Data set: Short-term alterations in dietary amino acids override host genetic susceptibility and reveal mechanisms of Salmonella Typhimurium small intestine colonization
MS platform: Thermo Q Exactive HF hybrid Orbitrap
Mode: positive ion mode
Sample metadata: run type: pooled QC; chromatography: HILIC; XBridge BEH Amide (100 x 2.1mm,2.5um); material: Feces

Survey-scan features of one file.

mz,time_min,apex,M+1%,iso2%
210.0372,5.26,6.5e5,12,-
330.2021,5.26,6.4e5,20,-
445.2656,5.26,5.4e5,23,-
374.2283,5.26,3.8e5,27,-
609.2508,5.27,9.6e5,30,-
435.1471,5.27,6.1e5,22,-
841.4813,5.27,5.6e5,55,-
367.1949,5.27,4.8e5,17,-
359.2286,5.27,3.0e6,19,-
237.1233,5.27,2.4e6,12,-
517.2770,5.27,1.0e6,31,-
381.2106,5.27,5.5e5,-,-
575.3186,5.27,5.1e5,24,-
251.1364,5.27,4.3e5,-,-
318.2022,5.28,9.8e5,17,-
133.0992,5.28,6.3e5,-,-
456.2073,5.28,5.7e5,-,-
543.3501,5.28,3.8e5,31,-
320.1635,5.28,6.5e5,17,-
347.0947,5.29,5.5e5,-,-
403.2549,5.30,3.0e6,20,-
225.1209,5.30,1.2e6,10,-
565.2978,5.30,1.1e6,35,-
431.2861,5.30,5.4e5,24,-
587.2807,5.30,4.8e5,33,-
644.3937,5.30,9.8e5,31,-
425.2368,5.30,8.6e5,20,-
614.3869,5.30,6.7e5,36,-
601.2970,5.31,6.4e5,37,-
352.1862,5.31,5.1e5,-,-
114.0913,5.31,4.8e5,-,-
131.1179,5.31,1.0e6,-,-
378.1870,5.31,8.3e5,-,-
92.0372,5.31,5.4e5,-,-
405.2715,5.31,4.4e5,-,-
502.3233,5.31,4.4e5,28,-
300.1917,5.32,1.0e6,15,-
389.2391,5.32,6.5e5,16,-
247.0924,5.32,6.3e5,15,-
373.2444,5.32,5.1e5,-,-
276.1442,5.32,4.7e5,-,-
306.0807,5.32,4.5e5,-,-
212.1030,5.32,3.9e5,-,-
284.0988,5.32,1.9e6,14,-
274.1759,5.32,1.1e6,16,-
152.0567,5.32,9.4e5,-,-
556.2766,5.32,8.3e5,33,-
269.0743,5.32,7.5e5,-,-
332.2179,5.32,5.6e5,20,-
416.2292,5.32,5.4e5,33,-
404.1527,5.32,5.3e5,19,-
296.1582,5.32,3.9e5,-,-
158.1176,5.33,1.2e6,10,-
959.5203,5.33,8.7e5,52,16
394.2182,5.33,3.8e5,40,-
288.1917,5.34,3.0e6,15,-
227.1390,5.34,8.1e5,16,-
416.2502,5.34,8.1e5,-,-
264.1441,5.34,6.0e5,-,-
360.2126,5.34,4.6e5,-,-
310.1736,5.35,7.7e5,-,-
449.2394,5.35,4.6e5,19,-
228.1707,5.35,7.5e5,12,-
281.1495,5.36,1.6e6,15,-
202.1186,5.36,1.4e6,9,-
599.3163,5.36,1.2e6,32,6
234.0874,5.36,3.8e5,-,-
84.9117,5.36,9.4e5,-,-
312.1916,5.36,5.5e5,-,-
350.1742,5.37,4.0e5,17,-
615.2905,5.37,1.7e6,32,9
326.1476,5.37,9.9e5,12,-
247.1111,5.37,6.5e5,13,-
441.2109,5.37,4.7e5,19,10
241.0949,5.38,7.8e5,8,-
312.1320,5.38,5.3e5,-,-
338.1475,5.38,4.7e5,-,-
86.9090,5.38,4.4e5,-,-
322.0548,5.38,3.9e5,-,-
199.1191,5.38,4.1e5,-,-
260.0531,5.39,5.9e5,-,-
311.1601,5.40,9.9e5,-,-
248.1493,5.40,1.2e6,12,-
74.0964,5.42,3.0e6,-,-
237.1234,5.43,7.6e5,14,-
307.1651,5.44,4.3e5,23,-
74.0964,5.46,2.8e6,-,-
124.9226,5.46,1.3e6,-,-
119.0896,5.47,6.1e5,-,-
542.7312,5.48,1.1e6,8,57
458.7697,5.48,1.3e6,6,42
374.8084,5.48,8.2e5,5,32
231.0630,5.48,4.1e5,-,-
626.6925,5.49,6.3e5,9,62
710.6536,5.49,4.8e5,16,69
794.6147,5.49,3.8e5,-,-
668.4337,5.49,4.7e5,39,-
92.0372,5.50,3.9e5,-,-
182.0579,5.51,7.2e5,-,-
74.0964,5.52,2.8e6,-,-
118.0805,5.52,1.6e6,-,-
257.0533,5.53,5.5e5,-,-
309.9313,5.53,6.2e5,-,-
645.7763,5.53,4.6e5,-,-
513.2992,5.54,1.5e6,30,-
393.8927,5.54,8.1e5,-,-
118.0779,5.54,7.8e5,-,-
219.0975,5.54,4.2e5,-,-
552.2297,5.54,5.5e5,-,-
144.1020,5.55,2.8e6,-,-
117.7606,5.55,5.1e5,-,-
102.0550,5.55,5.0e5,-,-
433.2655,5.55,4.8e5,-,-
496.9380,5.55,3.8e5,-,-
684.3560,5.55,1.3e6,35,-
162.1237,5.55,4.5e5,-,-
104.0529,5.56,2.4e6,-,-
412.9768,5.56,7.8e5,17,34
275.1189,5.56,6.6e5,-,-
135.0276,5.56,5.1e5,-,-
102.0551,5.56,5.0e5,-,-
134.0352,5.57,5.9e5,-,-
119.0833,5.57,1.7e6,6,-
209.9961,5.57,4.4e5,-,-
74.0964,5.57,3.1e6,-,-
226.1550,5.57,2.6e6,-,-
119.0920,5.57,8.1e5,-,-
118.4118,5.57,7.5e5,-,-
117.7619,5.58,8.2e5,-,-
140.0682,5.59,1.2e6,-,-
257.1471,5.59,8.5e5,-,-
92.0372,5.59,6.0e5,-,-
74.0964,5.59,3.0e6,-,-
118.0944,5.59,7.2e5,-,-
389.2392,5.61,8.8e5,-,-
213.1234,5.61,5.1e5,-,-
482.2381,5.61,3.7e5,-,-
312.1318,5.61,1.4e6,12,8
324.1319,5.61,1.2e6,14,-
298.1164,5.61,1.2e6,11,-
271.1053,5.61,1.1e6,-,-
427.1953,5.61,8.2e5,17,-
745.3064,5.61,3.8e5,30,-
274.1760,5.62,9.7e5,-,-
722.3119,5.62,8.4e5,36,-
524.2483,5.62,8.3e5,25,11
382.2447,5.62,6.8e5,-,-
634.2113,5.62,5.9e5,27,20
286.1760,5.62,1.2e6,-,-
204.1232,5.62,1.2e6,11,-
486.2922,5.62,1.0e6,25,-
342.1425,5.62,9.0e5,16,-
106.0863,5.62,7.7e5,-,-
370.1738,5.63,4.9e5,-,-
262.1187,5.63,4.7e5,11,-
373.2445,5.64,4.8e5,18,-
332.2178,5.65,7.7e5,-,-
300.1918,5.65,3.9e5,-,-
304.1867,5.65,1.6e6,13,-
223.1078,5.66,1.5e6,14,-
264.1343,5.66,1.4e6,16,-
403.2550,5.66,7.9e5,-,-
409.2444,5.66,6.3e5,-,-
283.1400,5.66,4.5e5,-,-
383.2288,5.66,4.3e5,-,-
397.1846,5.66,3.8e5,18,-
360.2128,5.67,6.9e5,-,-
431.2501,5.67,4.3e5,20,-
359.2286,5.68,3.0e6,18,-
162.0762,5.68,2.6e6,7,-
285.1556,5.68,1.1e6,12,-
535.0897,5.68,1.0e6,22,13
184.0639,5.68,9.9e5,-,-
345.2131,5.68,9.1e5,15,-
102.0914,5.68,9.0e5,-,-
657.3081,5.68,7.4e5,-,-
401.2393,5.68,7.2e5,-,-
291.1632,5.68,5.6e5,36,-
281.1494,5.68,4.6e5,-,-
155.0929,5.68,4.2e5,-,-
420.2816,5.68,3.7e5,-,-
558.1862,5.68,2.6e6,26,7
286.1396,5.68,1.4e6,-,-
297.1444,5.68,9.3e5,19,-
668.4338,5.68,8.5e5,-,-
318.2023,5.68,6.5e5,-,-
505.1928,5.68,3.8e5,53,-
104.0706,5.69,2.6e6,-,-
168.0657,5.69,7.7e5,-,-
358.1971,5.69,6.0e5,26,-
262.1479,5.69,4.9e5,-,-
306.1449,5.69,4.5e5,-,-
130.0499,5.69,7.3e5,-,-
87.0444,5.69,5.8e5,-,-
357.2129,5.69,5.0e5,-,-
262.1284,5.69,4.9e5,-,-
480.2778,5.69,4.6e5,-,-
316.1866,5.70,1.1e6,21,-
514.1604,5.70,1.1e6,32,-
498.2883,5.70,9.8e5,-,-
